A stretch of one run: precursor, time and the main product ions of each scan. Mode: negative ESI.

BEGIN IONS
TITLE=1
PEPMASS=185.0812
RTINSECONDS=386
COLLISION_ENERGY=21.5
185.0811 61
156.8934 50
151.1340 9
141.0907 100
140.8986 42
125.0961 18
123.0802 10
99.9244 12
70.9065 14
70.9024 46
56.9429 7
END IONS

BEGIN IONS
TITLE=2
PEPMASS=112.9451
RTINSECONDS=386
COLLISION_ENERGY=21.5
68.9943 100
END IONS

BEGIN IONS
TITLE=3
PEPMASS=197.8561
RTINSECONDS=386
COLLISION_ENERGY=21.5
197.8560 100
153.0909 3
END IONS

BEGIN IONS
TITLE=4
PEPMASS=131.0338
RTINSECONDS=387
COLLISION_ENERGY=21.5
131.0339 8
113.9249 100
99.9243 43
98.9377 6
87.0437 21
85.0643 7
END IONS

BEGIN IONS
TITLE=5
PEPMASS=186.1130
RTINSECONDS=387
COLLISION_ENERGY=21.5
186.1128 100
158.8923 10
142.8972 8
142.0953 4
125.0960 72
99.9249 5
92.9116 3
70.9564 16
END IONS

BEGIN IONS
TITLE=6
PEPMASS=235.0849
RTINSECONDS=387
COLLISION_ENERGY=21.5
199.8503 44
178.0409 35
176.0237 34
146.9591 73
145.0160 100
103.9189 37
101.1312 30
END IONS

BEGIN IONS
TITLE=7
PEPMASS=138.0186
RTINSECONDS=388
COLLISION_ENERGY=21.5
138.0184 100
115.0996 4
111.0069 4
108.0203 11
END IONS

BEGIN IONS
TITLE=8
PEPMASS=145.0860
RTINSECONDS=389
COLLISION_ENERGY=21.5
116.9195 10
115.9194 100
101.9325 8
100.9322 80
99.9242 6
END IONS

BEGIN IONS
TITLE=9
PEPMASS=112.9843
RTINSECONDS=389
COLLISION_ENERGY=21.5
112.9843 10
68.9943 100
END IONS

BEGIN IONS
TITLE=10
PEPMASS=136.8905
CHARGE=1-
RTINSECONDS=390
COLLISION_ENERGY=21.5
136.8906 100
93.0332 10
72.8927 2
70.9922 3
70.9879 5
61.0907 2
END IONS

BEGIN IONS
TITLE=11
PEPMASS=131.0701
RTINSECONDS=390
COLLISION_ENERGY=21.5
131.0696 17
113.9249 100
99.9245 33
98.9377 8
87.0436 17
85.0644 9
70.0415 33
70.0375 6
END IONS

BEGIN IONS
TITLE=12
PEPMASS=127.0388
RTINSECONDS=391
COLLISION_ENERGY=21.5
127.0385 78
109.0431 34
102.0982 40
83.0488 100
END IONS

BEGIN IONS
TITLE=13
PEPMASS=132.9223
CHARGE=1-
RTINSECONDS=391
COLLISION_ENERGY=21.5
132.9222 21
116.9195 5
115.9194 100
100.9322 11
END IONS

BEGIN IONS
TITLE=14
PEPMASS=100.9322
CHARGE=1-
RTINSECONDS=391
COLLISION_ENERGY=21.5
100.9322 100
83.9294 1
END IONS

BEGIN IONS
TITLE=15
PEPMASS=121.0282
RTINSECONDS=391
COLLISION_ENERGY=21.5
121.0282 100
94.0285 4
69.8902 2
END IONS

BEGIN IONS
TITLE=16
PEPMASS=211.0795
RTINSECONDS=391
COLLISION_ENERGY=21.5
211.0794 100
178.8580 3
174.0835 2
167.1065 5
130.9608 1
116.9284 19
85.9950 1
END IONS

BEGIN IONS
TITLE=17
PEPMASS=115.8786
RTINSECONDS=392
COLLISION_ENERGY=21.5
99.9244 100
70.1453 14
END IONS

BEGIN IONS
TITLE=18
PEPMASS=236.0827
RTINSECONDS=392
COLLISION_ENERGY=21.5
236.0837 36
199.8511 16
190.0971 12
178.0401 100
176.0244 80
174.0088 32
146.9380 13
103.9190 35
91.9298 33
87.9240 17
END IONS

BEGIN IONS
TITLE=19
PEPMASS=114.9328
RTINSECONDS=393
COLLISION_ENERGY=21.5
114.9328 100
99.9244 74
97.9300 9
68.9943 8
END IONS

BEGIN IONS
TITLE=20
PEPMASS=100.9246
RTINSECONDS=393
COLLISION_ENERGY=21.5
100.9663 1
100.9322 100
100.9247 29
100.9015 1
99.9244 29
END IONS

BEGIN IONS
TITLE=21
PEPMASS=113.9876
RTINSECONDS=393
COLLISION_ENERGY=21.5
113.9875 15
97.9298 52
69.9976 81
68.9943 100
END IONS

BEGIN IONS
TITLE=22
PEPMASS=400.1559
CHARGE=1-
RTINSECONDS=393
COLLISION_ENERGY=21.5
355.1585 100
144.9224 44
116.9274 5
115.9195 39
100.9321 18
99.9243 62
END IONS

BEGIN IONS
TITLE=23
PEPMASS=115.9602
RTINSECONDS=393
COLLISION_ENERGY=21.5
99.9244 100
71.0222 11
END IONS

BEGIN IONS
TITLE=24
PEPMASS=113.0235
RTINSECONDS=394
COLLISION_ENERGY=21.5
68.9943 100
END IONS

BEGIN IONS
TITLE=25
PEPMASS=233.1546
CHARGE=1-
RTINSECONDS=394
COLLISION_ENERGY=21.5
233.1543 100
228.2554 1
159.0651 1
83.0486 1
52.9986 1
END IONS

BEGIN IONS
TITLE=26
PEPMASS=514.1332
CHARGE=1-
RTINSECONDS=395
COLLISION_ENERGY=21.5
439.0842 8
360.7266 6
355.1588 71
303.7688 6
264.0814 6
258.9001 10
200.8583 100
199.8505 79
170.0106 5
158.9743 9
129.9108 5
116.9271 8
115.9192 9
99.9243 95
END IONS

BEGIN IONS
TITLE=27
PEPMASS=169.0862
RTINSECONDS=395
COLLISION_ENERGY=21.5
169.0864 37
134.8940 5
125.0959 100
125.0599 8
110.9354 4
97.0642 7
71.0487 8
END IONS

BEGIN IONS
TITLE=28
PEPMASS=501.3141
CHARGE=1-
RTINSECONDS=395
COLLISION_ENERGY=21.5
501.3141 100
420.0679 1
129.0251 1
52.9851 1
END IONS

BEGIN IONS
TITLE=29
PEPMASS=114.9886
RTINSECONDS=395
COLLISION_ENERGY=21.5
99.9244 100
97.9299 11
71.0218 5
68.9942 12
END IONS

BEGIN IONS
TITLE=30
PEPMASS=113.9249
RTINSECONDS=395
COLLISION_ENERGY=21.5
113.9249 100
97.9299 12
69.9976 23
68.9943 30
END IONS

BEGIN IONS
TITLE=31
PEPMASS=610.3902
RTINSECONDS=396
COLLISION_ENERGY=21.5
355.1585 100
END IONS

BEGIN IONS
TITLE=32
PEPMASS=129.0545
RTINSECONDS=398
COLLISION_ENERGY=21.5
129.0539 33
99.9241 100
85.0280 39
84.9837 17
65.9063 16
END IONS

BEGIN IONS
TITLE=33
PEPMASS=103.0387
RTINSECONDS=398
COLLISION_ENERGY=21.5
103.0387 55
100.9246 57
99.9243 34
59.0488 29
57.0331 100
END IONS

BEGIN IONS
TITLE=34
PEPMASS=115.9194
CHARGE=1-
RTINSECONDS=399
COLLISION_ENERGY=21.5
115.9194 100
99.9243 11
70.5369 2
END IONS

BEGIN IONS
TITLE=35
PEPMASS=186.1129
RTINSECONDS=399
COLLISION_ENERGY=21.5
186.1127 100
158.8919 23
142.8968 12
141.9045 4
139.8884 7
125.0958 60
105.9162 4
64.0614 3
END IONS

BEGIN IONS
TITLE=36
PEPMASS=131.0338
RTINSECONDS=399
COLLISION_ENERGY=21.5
131.0338 9
113.9249 100
99.9245 17
98.9379 6
87.0438 18
85.0644 10
END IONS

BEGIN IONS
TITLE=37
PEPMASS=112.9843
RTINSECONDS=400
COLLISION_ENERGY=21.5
112.9843 10
68.9943 100
END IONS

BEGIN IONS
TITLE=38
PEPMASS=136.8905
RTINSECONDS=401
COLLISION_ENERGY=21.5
136.8906 100
133.0205 2
97.9793 1
93.0331 8
70.9922 2
70.9882 3
END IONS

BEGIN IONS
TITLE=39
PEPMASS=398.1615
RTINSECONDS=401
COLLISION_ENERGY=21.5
353.1640 100
142.9374 8
142.9281 40
113.9247 34
98.9377 9
97.9300 50
63.0831 8
END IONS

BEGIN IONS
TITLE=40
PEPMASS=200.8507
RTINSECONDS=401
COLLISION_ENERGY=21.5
99.9243 100
END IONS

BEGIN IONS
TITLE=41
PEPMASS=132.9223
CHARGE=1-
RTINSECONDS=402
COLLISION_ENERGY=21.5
132.9222 18
116.9195 4
115.9194 100
100.9322 10
END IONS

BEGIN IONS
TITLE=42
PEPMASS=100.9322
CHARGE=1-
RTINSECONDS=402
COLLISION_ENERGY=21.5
100.9662 1
100.9321 100
100.9247 19
99.9244 23
END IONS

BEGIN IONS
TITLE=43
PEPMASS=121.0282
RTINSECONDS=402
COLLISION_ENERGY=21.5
121.0282 100
97.2657 2
94.0284 3
77.7823 1
69.7813 18
END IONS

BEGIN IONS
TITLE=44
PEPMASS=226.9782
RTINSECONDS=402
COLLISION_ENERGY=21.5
209.1181 5
158.9751 8
112.9843 100
68.9941 7
END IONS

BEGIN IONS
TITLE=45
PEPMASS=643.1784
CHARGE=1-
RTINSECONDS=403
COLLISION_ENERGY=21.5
464.1797 5
291.3335 5
260.1318 6
256.8824 5
158.9747 100
115.9193 50
100.9323 17
END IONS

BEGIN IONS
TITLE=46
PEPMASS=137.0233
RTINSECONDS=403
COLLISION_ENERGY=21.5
137.0236 100
118.9006 12
118.8913 15
93.0332 88
END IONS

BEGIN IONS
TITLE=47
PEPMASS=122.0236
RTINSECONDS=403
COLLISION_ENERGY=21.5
122.0233 100
94.0284 48
80.9626 10
END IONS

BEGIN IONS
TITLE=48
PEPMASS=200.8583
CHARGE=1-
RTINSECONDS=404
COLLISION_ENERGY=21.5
200.8584 100
99.9243 8
END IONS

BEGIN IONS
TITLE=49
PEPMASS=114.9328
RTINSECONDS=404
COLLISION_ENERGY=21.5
114.9328 100
99.9243 79
97.9298 9
68.9943 11
END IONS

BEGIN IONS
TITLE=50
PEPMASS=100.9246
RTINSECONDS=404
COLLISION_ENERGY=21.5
100.9247 100
83.9294 2
END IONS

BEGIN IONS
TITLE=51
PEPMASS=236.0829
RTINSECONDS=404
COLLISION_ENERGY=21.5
236.0829 19
178.0402 100
176.0237 55
174.0087 23
118.0114 7
103.9188 25
91.9300 18
61.0934 10
END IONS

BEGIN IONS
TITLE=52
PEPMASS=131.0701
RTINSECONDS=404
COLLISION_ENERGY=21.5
131.0700 15
113.9249 100
99.9244 35
87.0436 17
85.0645 8
END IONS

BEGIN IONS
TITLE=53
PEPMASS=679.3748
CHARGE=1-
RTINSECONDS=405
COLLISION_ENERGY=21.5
679.3729 100
656.8992 2
347.2313 2
262.7688 2
240.1617 2
226.8727 2
158.9742 3
140.1736 2
END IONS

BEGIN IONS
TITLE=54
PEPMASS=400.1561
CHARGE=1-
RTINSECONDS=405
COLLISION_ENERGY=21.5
355.1585 100
144.9224 42
116.9272 5
115.9194 36
100.9322 17
99.9244 60
END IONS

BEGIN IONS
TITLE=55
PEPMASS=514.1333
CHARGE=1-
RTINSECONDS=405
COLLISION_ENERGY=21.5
455.0838 13
439.0894 6
355.1587 59
258.9008 9
200.8583 99
199.8505 65
158.9746 10
156.9588 6
116.9273 8
115.9191 6
99.9243 100
END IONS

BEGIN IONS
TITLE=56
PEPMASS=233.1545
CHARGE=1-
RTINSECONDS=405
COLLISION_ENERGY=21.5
233.1541 100
196.9309 1
188.9413 1
179.9681 1
159.0655 1
106.8745 1
83.0484 2
END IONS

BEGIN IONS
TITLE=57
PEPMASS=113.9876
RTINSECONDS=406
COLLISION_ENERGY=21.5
113.9876 16
97.9299 44
69.9976 87
68.9943 100
END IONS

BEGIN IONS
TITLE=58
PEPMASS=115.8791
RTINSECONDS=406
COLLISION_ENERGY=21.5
99.9244 100
70.4338 14
END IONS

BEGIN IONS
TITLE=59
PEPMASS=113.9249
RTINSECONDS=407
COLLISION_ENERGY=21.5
113.9250 100
97.9299 12
70.0072 5
69.9976 19
68.9943 18
END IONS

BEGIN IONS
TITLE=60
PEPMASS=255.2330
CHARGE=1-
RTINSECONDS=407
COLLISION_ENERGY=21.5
255.2330 100
70.4349 2
END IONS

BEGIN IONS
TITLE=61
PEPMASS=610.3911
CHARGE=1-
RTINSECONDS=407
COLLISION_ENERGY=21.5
355.1586 100
END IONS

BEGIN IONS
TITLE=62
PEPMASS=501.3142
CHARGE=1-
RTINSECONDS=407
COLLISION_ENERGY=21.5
501.3138 100
455.3527 11
258.9995 1
188.1003 1
155.9687 1
END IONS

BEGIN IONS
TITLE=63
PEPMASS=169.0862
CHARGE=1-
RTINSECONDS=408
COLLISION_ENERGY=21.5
169.0860 36
141.0910 5
136.1261 4
125.0959 100
125.0594 7
97.0640 4
71.0485 13
END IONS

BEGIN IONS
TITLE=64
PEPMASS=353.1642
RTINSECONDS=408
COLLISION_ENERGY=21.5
353.1643 100
341.1655 1
309.1752 2
114.9328 7
113.9248 1
98.9382 1
97.9302 1
70.0951 1
70.0909 4
END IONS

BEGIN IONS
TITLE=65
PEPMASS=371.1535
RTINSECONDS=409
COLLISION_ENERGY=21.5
371.1535 100
354.1507 3
339.1636 30
195.1020 2
115.9194 16
100.9324 4
END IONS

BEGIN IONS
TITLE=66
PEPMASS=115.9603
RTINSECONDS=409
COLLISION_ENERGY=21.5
99.9244 100
70.4087 17
END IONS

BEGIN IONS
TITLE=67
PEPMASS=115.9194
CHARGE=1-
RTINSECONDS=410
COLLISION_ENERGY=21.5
115.9194 100
99.9244 11
70.5401 1
70.5358 1
END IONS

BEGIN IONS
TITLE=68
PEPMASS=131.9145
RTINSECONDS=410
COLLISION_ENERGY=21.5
115.9194 100
100.9322 6
99.9244 6
END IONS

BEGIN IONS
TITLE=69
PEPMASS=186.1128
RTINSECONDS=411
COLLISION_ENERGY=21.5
186.1127 100
158.8923 25
142.8974 17
139.8879 4
127.8885 5
125.0960 58
96.1129 4
END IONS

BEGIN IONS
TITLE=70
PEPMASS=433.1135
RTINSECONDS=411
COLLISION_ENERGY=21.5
401.1739 7
401.1234 100
152.9951 9
END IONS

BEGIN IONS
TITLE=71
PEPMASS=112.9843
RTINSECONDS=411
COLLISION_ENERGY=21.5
112.9843 11
68.9943 100
END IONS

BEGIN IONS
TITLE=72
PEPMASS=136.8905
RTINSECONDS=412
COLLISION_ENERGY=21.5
136.8906 100
93.0446 1
93.0331 9
64.0535 1
END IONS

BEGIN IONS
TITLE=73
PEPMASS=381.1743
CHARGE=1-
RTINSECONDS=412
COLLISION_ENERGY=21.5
381.1740 100
369.1733 1
337.1843 1
200.9810 1
116.9271 7
115.9194 2
100.9328 1
99.9245 2
70.0498 7
57.9893 1
END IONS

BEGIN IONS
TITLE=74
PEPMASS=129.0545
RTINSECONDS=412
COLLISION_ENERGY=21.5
129.0544 74
101.0225 39
99.9243 100
96.0319 29
85.0279 54
84.9839 31
84.9375 31
83.9090 30
END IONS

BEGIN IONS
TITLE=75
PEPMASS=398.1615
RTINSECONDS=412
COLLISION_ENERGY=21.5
353.1645 38
142.9280 13
113.9252 9
98.9382 5
97.9299 22
68.9729 100
END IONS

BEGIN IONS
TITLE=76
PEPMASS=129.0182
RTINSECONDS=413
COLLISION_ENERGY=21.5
129.0175 30
111.0433 21
104.0981 23
99.9243 100
85.0281 49
END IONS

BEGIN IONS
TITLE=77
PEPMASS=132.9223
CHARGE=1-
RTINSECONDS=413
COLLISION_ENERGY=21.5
132.9222 19
116.9195 5
115.9194 100
100.9322 8
END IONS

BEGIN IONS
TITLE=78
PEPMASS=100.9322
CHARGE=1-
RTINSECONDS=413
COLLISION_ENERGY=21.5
100.9322 100
100.9247 23
100.8977 1
99.9244 25
END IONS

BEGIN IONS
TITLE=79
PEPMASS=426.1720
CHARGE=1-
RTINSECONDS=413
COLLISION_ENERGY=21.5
381.1740 100
144.9224 44
115.9195 35
100.9322 16
99.9244 62
END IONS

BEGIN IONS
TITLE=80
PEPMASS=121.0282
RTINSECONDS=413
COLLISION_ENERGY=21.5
121.0282 100
94.0282 2
85.0096 1
75.0219 1
66.0172 1
END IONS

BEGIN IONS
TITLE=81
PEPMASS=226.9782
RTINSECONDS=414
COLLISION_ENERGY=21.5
209.1187 4
158.9749 4
112.9842 100
68.9943 8
END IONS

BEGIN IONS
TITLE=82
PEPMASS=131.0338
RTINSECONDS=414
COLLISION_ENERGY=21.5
131.0340 6
113.9249 100
99.9244 29
87.0437 24
85.0644 9
END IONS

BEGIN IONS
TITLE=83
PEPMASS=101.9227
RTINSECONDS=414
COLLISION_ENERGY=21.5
101.9228 69
99.9244 100
END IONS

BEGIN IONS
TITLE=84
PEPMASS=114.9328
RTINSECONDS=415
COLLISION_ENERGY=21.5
114.9328 100
99.9244 68
97.9300 9
68.9942 11
END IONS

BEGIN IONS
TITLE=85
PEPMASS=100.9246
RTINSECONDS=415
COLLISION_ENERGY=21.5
100.9247 100
83.9296 2
END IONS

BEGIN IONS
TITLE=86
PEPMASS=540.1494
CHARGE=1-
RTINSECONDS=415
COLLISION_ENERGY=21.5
524.7186 6
481.1006 13
382.1834 8
381.1748 51
260.0126 6
258.9012 9
200.8584 86
199.8504 79
196.9820 7
158.9746 12
116.9275 7
100.9324 7
99.9243 100
68.0650 5
END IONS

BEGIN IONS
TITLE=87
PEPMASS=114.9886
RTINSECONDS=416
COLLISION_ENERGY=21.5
99.9244 100
97.9299 11
68.9942 11
END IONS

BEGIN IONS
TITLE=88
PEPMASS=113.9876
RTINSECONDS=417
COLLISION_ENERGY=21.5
113.9876 19
97.9299 42
69.9976 73
68.9943 100
END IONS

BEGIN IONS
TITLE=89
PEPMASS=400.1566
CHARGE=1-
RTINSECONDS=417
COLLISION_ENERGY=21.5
355.1580 100
330.3935 10
144.9224 42
141.9772 10
118.9226 34
115.9193 38
100.9324 17
99.9244 56
77.0312 8
69.9642 9
END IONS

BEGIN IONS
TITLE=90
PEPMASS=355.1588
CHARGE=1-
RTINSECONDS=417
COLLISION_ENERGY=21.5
355.1583 100
116.9274 6
END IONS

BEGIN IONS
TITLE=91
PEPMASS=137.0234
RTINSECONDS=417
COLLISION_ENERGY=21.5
137.0233 100
93.0331 86
END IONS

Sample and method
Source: Solanum lycopersicum
Mass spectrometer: Thermo Q Exactive Plus Orbitrap
Strain: Moneymaker
Extract: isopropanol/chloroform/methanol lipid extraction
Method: C30 reversed phase, negative mode
Treatment: hypoxia (48 h waterlogging)
Material: roots
Run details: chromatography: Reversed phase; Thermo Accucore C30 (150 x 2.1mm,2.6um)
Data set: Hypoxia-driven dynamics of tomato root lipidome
